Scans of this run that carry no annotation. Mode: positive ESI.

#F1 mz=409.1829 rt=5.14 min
106.962(1)  160.018(1)  160.100(1)  160.177(1)  163.027(2)  207.054(8)  233.069(19)  251.080(13)  259.084(4)  277.095(20)  295.104(1)  303.110(4)  321.122(11)  347.135(1)  365.148(17)  370.448(1)  379.248(1)  391.193(3)  409.181(100)

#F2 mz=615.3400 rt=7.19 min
614.343(14)  615.345(100)

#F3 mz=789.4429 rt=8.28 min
789.443(100)

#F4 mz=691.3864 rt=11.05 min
51.012(1)  75.904(1)  89.060(1)  111.080(1)  133.085(1)  140.017(1)  160.105(1)  227.261(1)  277.096(1)  370.286(1)  449.243(1)  453.786(2)  472.914(1)  477.430(1)  481.260(15)  482.261(2)  495.917(1)  516.983(1)  527.943(1)  621.079(1)  691.386(100)

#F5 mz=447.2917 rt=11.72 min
446.280(15)  447.291(100)

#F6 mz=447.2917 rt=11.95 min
446.280(13)  447.292(100)

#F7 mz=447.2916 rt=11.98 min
446.279(10)  447.292(100)

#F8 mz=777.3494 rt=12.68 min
59.925(2)  80.095(2)  87.043(4)  89.059(3)  90.943(2)  128.996(2)  202.800(3)  227.041(3)  256.762(3)  312.061(3)  327.138(7)  332.942(3)  344.750(3)  350.998(3)  470.034(2)  473.200(19)  494.393(2)  543.239(13)  569.308(9)  639.310(3)  648.448(3)  689.292(3)  701.686(3)  704.398(3)  777.344(100)

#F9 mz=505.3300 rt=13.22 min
504.322(24)  505.334(100)

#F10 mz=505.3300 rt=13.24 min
504.321(28)  505.333(100)

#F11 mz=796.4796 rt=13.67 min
331.172(7)  332.175(1)  349.182(13)  350.186(2)  796.480(100)

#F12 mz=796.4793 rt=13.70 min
62.952(1)  76.978(1)  89.003(1)  95.908(1)  227.084(1)  252.005(1)  287.837(1)  308.094(1)  331.171(6)  332.175(1)  349.182(13)  350.186(2)  373.355(1)  376.239(1)  457.420(1)  612.930(1)  710.359(1)  796.479(100)

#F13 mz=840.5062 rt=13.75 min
126.094(1)  189.793(1)  235.803(1)  375.199(9)  376.203(2)  393.209(12)  394.213(2)  444.412(1)  477.240(1)  644.778(1)  679.669(1)  755.905(1)  840.506(100)

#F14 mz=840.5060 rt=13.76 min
375.198(9)  376.202(2)  393.209(13)  394.211(2)  840.506(100)

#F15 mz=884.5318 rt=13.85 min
157.052(1)  331.171(1)  335.355(1)  419.224(8)  420.227(2)  437.235(12)  438.240(3)  481.059(1)  661.670(1)  884.532(100)

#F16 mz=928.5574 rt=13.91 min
188.151(1)  194.218(1)  222.279(1)  228.219(1)  248.074(1)  281.320(1)  394.349(1)  449.175(1)  463.249(9)  464.253(2)  481.260(11)  482.264(2)  714.609(1)  715.803(1)  920.033(1)  928.557(100)

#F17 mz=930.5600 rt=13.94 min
60.957(3)  76.080(3)  88.069(3)  172.879(4)  281.076(4)  284.030(4)  406.168(4)  481.263(6)  482.266(7)  593.566(4)  617.491(4)  697.881(4)  715.570(4)  722.857(4)  867.551(4)  930.565(100)

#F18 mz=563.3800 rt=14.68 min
562.363(38)  563.374(100)

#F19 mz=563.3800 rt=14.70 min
562.363(39)  563.374(100)

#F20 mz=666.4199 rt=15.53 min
54.989(26)  70.907(27)  119.094(46)  128.872(27)  170.134(29)  176.061(27)  261.242(30)  271.727(29)  276.143(36)  319.239(51)  337.250(100)

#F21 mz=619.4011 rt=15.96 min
614.397(1)  619.401(100)

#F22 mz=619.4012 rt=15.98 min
619.401(100)

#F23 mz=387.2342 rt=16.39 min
185.096(1)  329.229(11)  330.233(2)  387.232(100)

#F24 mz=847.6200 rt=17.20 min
50.911(5)  115.075(10)  160.120(6)  182.991(5)  184.104(5)  199.149(6)  213.164(12)  227.144(12)  228.147(10)  228.181(11)  231.169(6)  241.054(6)  267.778(6)  294.927(6)  319.243(6)  337.254(17)  338.255(14)  369.278(56)  370.282(100)  371.284(52)  389.066(6)  408.100(6)  430.837(6)  448.720(6)  689.105(5)  695.649(6)

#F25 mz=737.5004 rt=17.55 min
353.168(1)  737.501(100)

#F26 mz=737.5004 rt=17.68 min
353.173(1)  737.501(100)

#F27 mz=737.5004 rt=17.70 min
737.501(100)

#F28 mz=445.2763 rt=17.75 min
387.271(100)  388.275(21)

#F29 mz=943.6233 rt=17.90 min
124.100(4)  145.100(4)  158.081(14)  159.116(5)  197.832(4)  199.146(9)  209.132(18)  211.147(7)  213.162(10)  225.163(5)  227.143(20)  227.177(6)  232.115(4)  241.158(4)  241.195(7)  295.241(6)  319.241(46)  335.236(13)  337.252(100)  348.264(4)  350.298(3)  354.246(3)  412.284(92)  517.459(4)  548.358(3)  725.158(4)  734.961(3)  830.682(4)

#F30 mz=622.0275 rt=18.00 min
125.991(17)  204.974(12)  245.937(9)  269.937(14)  287.947(16)  289.943(26)  290.927(16)  291.939(13)  311.947(12)  329.958(13)  331.953(45)  333.949(14)  351.960(27)  352.942(9)  353.955(14)  373.964(12)  393.970(61)  395.966(11)  413.976(32)  415.972(27)  455.987(42)  457.983(13)  475.993(41)  477.989(61)  540.005(94)  541.008(11)  558.016(27)  622.028(100)

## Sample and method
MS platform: Q Exactive
Study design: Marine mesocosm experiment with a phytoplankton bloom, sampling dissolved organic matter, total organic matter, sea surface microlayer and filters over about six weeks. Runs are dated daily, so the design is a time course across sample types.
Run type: blank
Dataset: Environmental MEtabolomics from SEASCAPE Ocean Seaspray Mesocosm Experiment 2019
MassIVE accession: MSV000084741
